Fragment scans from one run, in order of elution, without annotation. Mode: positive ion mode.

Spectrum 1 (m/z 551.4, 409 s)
# high [20-100%]
149.9	150.6	199.1	268.3	298.9	310.6	334.9	369.2	375.1	413.9	437.2	455.3	466.2	488.0	534.5	545.8	547.3	551.3	551.4
# mid [5-20%]
276.8	371.8	446.1	546.8

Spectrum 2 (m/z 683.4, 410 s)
# high [20-100%]
683.4
# mid [5-20%]
100.8	133.0	155.1	163.2	199.1	212.0	214.1	287.1	291.2	294.1	303.1	331.2	332.2	337.1	338.1	364.0	376.2	419.2	470.3	519.0	550.2	597.3	599.3	612.3	640.4	680.5	683.8

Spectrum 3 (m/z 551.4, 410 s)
# high [20-100%]
365.1	413.3	448.8	551.4
# mid [5-20%]
125.1	137.4	157.0	259.9	288.9	337.1	337.2	343.1	352.9	385.2	415.2	424.3	457.2	465.3	466.2	469.1	479.3	484.2	549.3	551.2	551.2
# low [0-5%]
239.1	465.0	466.6

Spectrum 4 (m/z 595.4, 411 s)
# high [20-100%]
595.4
# mid [5-20%]
112.0	112.3	113.1	149.8	156.1	171.1	230.1	243.0	243.1	267.4	314.7	323.3	331.2	332.2	362.0	426.0	434.8	449.5	469.2	509.3	510.3	577.8	581.7	593.1	593.8	595.2	595.5

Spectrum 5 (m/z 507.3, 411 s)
# high [20-100%]
507.3
# mid [5-20%]
127.0	155.1	189.6	205.0	243.1	259.1	288.9	337.1	365.1	399.2	399.2	421.2	421.2	431.2	447.1	463.2	479.3	493.3	500.5	505.8	507.4
# low [0-5%]
275.3	290.3	303.4	467.0	498.4	507.1

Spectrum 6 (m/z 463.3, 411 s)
# high [20-100%]
463.3
# mid [5-20%]
127.0	135.1	147.1	214.3	215.6	222.1	263.1	267.6	311.3	330.0	332.9	343.2	393.2	412.8	452.3	456.0	458.8
# low [0-5%]
215.1	317.1	365.3	367.4	463.2

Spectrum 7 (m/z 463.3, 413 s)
# high [20-100%]
463.3
# mid [5-20%]
85.2	133.0	135.1	174.9	181.2	194.3	239.0	245.0	251.1	262.9	274.7	280.2	303.0	311.8	375.2	384.3	400.0	401.8	402.2	405.2	425.1	443.2	449.9	460.8	463.0	463.2
# low [0-5%]
215.1

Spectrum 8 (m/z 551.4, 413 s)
# high [20-100%]
465.3	551.4
# mid [5-20%]
98.0	111.0	171.1	186.1	188.1	201.1	215.1	215.6	218.9	249.0	279.9	283.6	287.1	303.1	337.1	386.1	411.9	451.5	466.3	466.8	475.1	475.2	489.2	514.1	545.3	547.3

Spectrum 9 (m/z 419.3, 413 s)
# high [20-100%]
419.3
# mid [5-20%]
201.2	218.9	221.5	227.0	285.1	290.8	307.1	308.0	383.1	385.6	391.8	406.2	412.4	412.6	413.2	419.1	419.3	419.5
# low [0-5%]
307.0	334.8

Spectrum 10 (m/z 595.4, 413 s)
# high [20-100%]
215.1	267.1	267.2	295.0	510.3	520.7	595.4
# mid [5-20%]
133.5	143.1	224.9	226.9	243.1	244.1	265.7	307.9	351.1	352.9	379.2	460.6	509.3	593.2

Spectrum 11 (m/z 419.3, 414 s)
# high [20-100%]
419.3
# mid [5-20%]
137.2	243.2	264.8	280.9	283.0	334.8	338.9	362.2	364.3	419.2	419.4
# low [0-5%]
78.0	244.6	245.3

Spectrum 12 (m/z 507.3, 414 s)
# high [20-100%]
507.3
# mid [5-20%]
153.9	189.0	239.3	276.7	277.2	293.2	300.9	301.1	371.3	378.4	383.5	396.2	400.9	421.2	437.2	447.1	464.2	480.3	481.8	504.3	505.3	507.6
# low [0-5%]
106.8	476.7

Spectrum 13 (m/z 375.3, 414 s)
# high [20-100%]
375.3
# mid [5-20%]
191.6	191.9	263.2	319.7	375.2
# low [0-5%]
296.9	311.3	375.4

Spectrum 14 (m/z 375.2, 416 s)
# high [20-100%]
237.7	375.2	375.3	375.3
# mid [5-20%]
121.0	333.2

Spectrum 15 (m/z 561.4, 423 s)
# high [20-100%]
146.4	235.1	263.1	270.9	288.9	337.1	365.1	424.9	489.3	500.4	553.0	561.4	561.4
# mid [5-20%]
561.3
# low [0-5%]
435.3

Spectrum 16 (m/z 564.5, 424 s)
# high [20-100%]
101.3	133.1	135.1	138.1	156.4	175.1	203.1	217.1	225.3	226.9	235.1	247.1	270.3	271.3	279.2	333.5	338.1	362.9	364.9	375.1	410.2	427.2	430.9	561.4	562.1	562.4	564.2	564.5

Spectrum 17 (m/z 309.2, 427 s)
# high [20-100%]
78.3	167.1	170.0	267.2	288.9	309.1	309.2	309.2
# mid [5-20%]
95.5	108.0	112.8	134.9	143.1	163.1	169.7	171.0	183.3	219.0	220.9	221.2	227.0	243.1	261.1	277.2	289.2	307.1	307.2	307.2

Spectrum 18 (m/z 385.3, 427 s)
# high [20-100%]
250.9	253.4	255.2	324.3	368.4	383.3	385.3
# mid [5-20%]
211.2	231.9	278.9	345.2	385.2	385.5
# low [0-5%]
245.0	377.2

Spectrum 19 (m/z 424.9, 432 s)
# high [20-100%]
132.8	185.2	270.3	288.9	292.9	365.2	378.5	392.3	421.7	422.3	425.1	425.2	425.3
# mid [5-20%]
397.9	423.3

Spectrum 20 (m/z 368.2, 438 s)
# high [20-100%]
217.2	237.8	341.2	365.1	366.1	368.5
# mid [5-20%]
107.7	147.1	202.2	261.2	299.8	324.3	332.9	348.8	355.1	360.6	366.0	366.2	368.0	368.2	368.5

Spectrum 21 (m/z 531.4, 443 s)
# high [20-100%]
159.0	177.6	257.0	383.4	423.2	505.8	512.6	531.4	531.5
# mid [5-20%]
227.0	237.2	261.1	326.9	337.2	441.8	454.1	514.4	515.9	531.3

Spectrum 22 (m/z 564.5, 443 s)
# high [20-100%]
82.3	109.5	205.1	220.9	226.9	265.1	265.1	270.3	271.3	289.3	297.2	337.1	362.9	363.9	366.1	401.9	404.3	430.9	498.9	508.4	509.4	517.1	554.3	561.4	562.4	562.5	564.5	564.5

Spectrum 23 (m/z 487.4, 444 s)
# high [20-100%]
487.4
# mid [5-20%]
123.1	159.0	217.1	218.0	226.9	238.7	255.0	264.1	284.9	289.3	311.3	316.2	332.0	354.9	365.0	377.2	381.2	384.1	389.2	392.2	404.3	416.8	422.2	485.2	485.3	487.1	487.5

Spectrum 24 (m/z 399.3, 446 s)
# high [20-100%]
399.3
# mid [5-20%]
184.9	224.9	228.2	263.9	285.4	301.2	311.3	325.2	329.5	330.8	397.2	397.3	399.2
# low [0-5%]
81.0	113.1	264.4	290.2	314.5	347.9	397.3

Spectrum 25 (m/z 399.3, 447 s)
# high [20-100%]
265.2	399.3
# mid [5-20%]
230.1	257.3	311.9	337.1	359.6	375.6	376.2	397.2	397.3	399.2
# low [0-5%]
379.2

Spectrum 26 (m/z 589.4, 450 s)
# high [20-100%]
277.2	361.4	476.9	518.9	550.8	557.6	563.2	563.8	589.4
# mid [5-20%]
193.1	337.1	365.1	404.2	517.3	589.3
# low [0-5%]
146.2	195.6

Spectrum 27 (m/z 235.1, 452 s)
# high [20-100%]
81.1	92.8	135.1	149.7	161.2	174.1	207.2	212.9	217.2	233.0	233.1	235.1	235.1	235.2
# mid [5-20%]
193.1	219.1	233.2
# low [0-5%]
134.1

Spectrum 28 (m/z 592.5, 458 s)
# high [20-100%]
160.1	176.1	203.7	235.1	298.3	299.3	312.5	375.0	431.2	456.9	479.9	548.9	580.7	589.6	592.5
# mid [5-20%]
210.3	318.2	420.9	511.7	589.3	589.4

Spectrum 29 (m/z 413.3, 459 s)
# high [20-100%]
117.9	301.2	353.3	354.3	413.3
# mid [5-20%]
104.0	190.0	228.2	236.0	252.9	268.0	276.9	289.1	304.3	315.4	363.2	365.2	389.3	390.2	397.4	408.0	408.5	411.2	411.2	411.4	411.6	411.7	413.2

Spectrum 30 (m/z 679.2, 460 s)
# high [20-100%]
83.2	115.1	149.9	201.0	202.0	214.1	227.0	228.0	249.1	263.1	335.8	337.1	338.1	352.8	365.1	366.1	367.2	374.1	381.3	439.9	465.2	534.8	643.5	676.4	677.4	677.5	677.6	679.5

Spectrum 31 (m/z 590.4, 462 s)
# high [20-100%]
220.9	246.9	298.1	299.2	307.0	312.3	337.1	385.9	503.0	503.3	545.4	577.6	587.3	590.4	590.4
# mid [5-20%]
305.6

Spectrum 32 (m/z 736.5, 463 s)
# high [20-100%]
199.6	227.0	271.0	324.8	326.6	380.8	422.2	507.9	523.1	690.5	697.0	731.7	734.4	736.5
# mid [5-20%]
220.3	221.1	734.5

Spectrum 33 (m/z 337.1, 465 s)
# high [20-100%]
337.1
# mid [5-20%]
135.0	163.1	170.3	234.1	267.0	283.3	293.2	293.5	318.3	336.9	337.2
# low [0-5%]
142.6	173.2

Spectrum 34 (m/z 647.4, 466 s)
# high [20-100%]
106.9	126.6	278.9	319.2	329.3	337.1	424.9	446.9	514.8	576.7	600.5	601.4	647.4	647.5
# mid [5-20%]
92.2	227.1	227.2	311.3	351.7	365.1	378.9	628.8	645.9	647.3
# low [0-5%]
277.2

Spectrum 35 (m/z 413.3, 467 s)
# high [20-100%]
97.0	144.3	218.4	257.0	413.3
# mid [5-20%]
80.4	140.5	143.9	219.2	252.9	262.9	298.1	407.7	411.3	413.1
# low [0-5%]
205.0

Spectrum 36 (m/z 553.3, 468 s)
# high [20-100%]
133.1	138.4	151.1	238.9	239.3	249.2	251.8	278.9	300.5	337.1	344.2	351.2	444.8	512.9	553.3
# mid [5-20%]
195.1	526.2	546.1	550.3

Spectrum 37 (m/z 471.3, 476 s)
# high [20-100%]
200.9	231.1	239.1	250.9	334.8	422.9	436.8	469.3	471.3	471.4
# mid [5-20%]
337.1	338.6	339.6	364.1	457.3
# low [0-5%]
248.4

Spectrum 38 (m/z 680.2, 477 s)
# high [20-100%]
88.2	133.0	203.6	227.0	272.9	275.1	282.3	308.9	337.0	337.1	338.3	362.9	365.1	365.1	366.1	399.2	399.7	474.9	566.9	613.1	632.4	641.1	658.1	659.4	677.0	677.5	678.5	680.1

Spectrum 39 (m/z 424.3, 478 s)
# high [20-100%]
127.4	224.2	228.0	237.1	288.1	288.9	290.2	298.9	303.1	367.2	386.5	414.0	421.2	424.3

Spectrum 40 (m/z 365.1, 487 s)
# high [20-100%]
365.1
# mid [5-20%]
76.0	126.0	139.4	160.1	167.0	179.1	188.5	217.4	227.0	228.0	242.8	243.1	253.9	254.3	259.8	260.0	262.9	323.2	324.3	327.2	338.8	363.2	363.4
# low [0-5%]
108.6	157.7	361.1

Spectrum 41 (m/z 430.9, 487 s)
# high [20-100%]
107.9	227.0	362.9	365.1	428.3	429.1
# mid [5-20%]
428.3

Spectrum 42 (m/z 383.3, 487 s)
# high [20-100%]
381.1	381.3	381.3	383.3	383.3
# mid [5-20%]
91.4	106.8	198.8	226.1	257.9	258.0	324.3	348.4	364.7	383.2
# low [0-5%]
159.2

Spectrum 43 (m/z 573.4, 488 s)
# high [20-100%]
573.4
# mid [5-20%]
140.6	211.4	219.2	237.2	243.9	280.9	311.9	365.1	388.8	415.0	430.9	437.2	437.9	439.8	447.9	460.9	472.9	498.9	502.8	503.8	518.4	529.4	540.8	549.3	570.5	573.3
# low [0-5%]
571.4

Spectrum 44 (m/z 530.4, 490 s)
# high [20-100%]
255.0	257.0	323.9	324.1	465.2	479.8	484.4	522.4	530.4	530.5	530.6
# mid [5-20%]
480.4	487.1	530.2
# low [0-5%]
445.1

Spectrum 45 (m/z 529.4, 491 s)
# high [20-100%]
529.4
# mid [5-20%]
135.1	148.4	182.0	203.2	210.0	221.1	226.9	228.2	264.1	275.2	275.2	325.2	328.9	337.1	346.8	355.3	362.9	365.1	377.9	438.6	444.3	460.8	497.8	526.4	527.6	529.5	529.5

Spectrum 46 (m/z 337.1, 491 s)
# high [20-100%]
337.1
# mid [5-20%]
133.0	141.1	143.6	146.3	147.1	157.3	162.1	200.2	206.2	217.5	237.5	243.3	277.6	320.3	337.2	337.4
# low [0-5%]
268.2

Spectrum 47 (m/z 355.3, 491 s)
# high [20-100%]
99.1	179.3	216.1	242.8	276.1	284.7	290.3	295.6	313.3	314.3	331.3	338.3	340.4	349.7	350.3	353.1	353.3	355.2	355.3	355.3
# mid [5-20%]
196.9	197.9	198.1	198.9	289.1	315.3	327.3	333.0

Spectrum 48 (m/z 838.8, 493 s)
# high [20-100%]
226.9	243.9	268.8	294.9	299.2	336.9	430.9	498.9	566.9	634.9	701.6	702.9	703.4	720.1	738.9	764.8	770.8	771.9	817.8	818.8	825.4	836.2	836.6	838.5	838.6	838.9
# mid [5-20%]
226.4	838.5

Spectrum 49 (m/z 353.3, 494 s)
# high [20-100%]
99.1	113.1	153.7	179.3	193.3	219.4	227.0	289.1	295.3	300.9	313.3	314.3	331.3	332.3	351.1	351.2	351.2	353.1	353.1	353.2	353.3	353.3	353.3
# mid [5-20%]
345.3

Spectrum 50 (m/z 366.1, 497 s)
# high [20-100%]
84.4	98.5	112.3	140.5	154.8	216.5	218.1	239.4	272.7	296.9	299.9	308.3	321.1	344.1	344.2	346.2	357.3	360.2	364.2	366.1
# mid [5-20%]
266.0	311.5

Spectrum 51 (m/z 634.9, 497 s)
# high [20-100%]
159.0	172.1	180.7	184.9	210.5	227.0	252.9	299.2	337.2	362.9	362.9	383.3	430.9	452.3	498.9	499.2	500.9	500.9	502.9	518.4	566.9	610.8	631.4	632.3	633.3	633.4	634.9	635.2

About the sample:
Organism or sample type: Homo sapiens
Mass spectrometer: maXis
Material: skin swab
Dataset: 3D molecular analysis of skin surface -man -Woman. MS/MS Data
